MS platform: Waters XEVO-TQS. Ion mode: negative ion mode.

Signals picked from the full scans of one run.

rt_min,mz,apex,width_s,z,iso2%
2.65,218.978,2.4e6,14,-,-
2.65,282.819,1.9e6,33,-,-
2.65,60.802,1.2e6,33,-,-
2.65,135.731,8.2e5,18,-,-
2.68,227.943,4.4e6,8,-,-
2.68,94.809,2.3e6,16,-,-
2.68,95.129,2.2e6,116,-,-
2.72,219.106,2.8e6,8,-,-
2.79,255.541,2.1e6,53,-,-
2.79,233.194,1.5e6,18,-,-
2.79,325.527,1.3e6,33,-,-
2.82,255.413,2.6e6,14,-,-
2.82,338.909,2.1e6,10,-,-
2.82,126.829,1.2e6,20,-,-
2.82,62.339,1.1e6,18,-,-
2.82,339.357,1.1e6,12,-,-
2.82,296.906,8.2e5,16,-,-
2.85,147.194,4.0e6,63,-,-
2.85,324.951,3.4e6,16,-,-
2.85,297.034,2.3e6,16,-,-
2.85,325.399,2.3e6,35,-,-
2.85,324.823,2.2e6,63,-,-
2.85,324.695,2.0e6,8,-,-
2.85,297.162,1.4e6,14,-,-
2.85,195.029,9.9e5,18,-,-
2.89,228.135,2.7e6,24,-,-
2.89,147.706,1.4e6,22,-,-
2.92,135.859,1.8e6,18,-,-
2.92,296.970,1.5e6,24,-,-
2.92,97.178,1.4e6,16,-,-
2.92,61.251,1.2e6,22,-,-
2.92,228.391,1.1e6,39,-,-
2.92,212.895,1.1e6,24,-,-
2.96,135.603,8.2e5,33,-,-
2.99,94.681,2.4e6,14,-,-
2.99,310.928,1.7e6,14,-,-
2.99,148.026,1.4e6,24,-,-
3.02,126.957,1.5e6,49,-,-
3.02,325.591,9.0e5,16,-,-
3.06,254.773,1.5e6,55,-,-
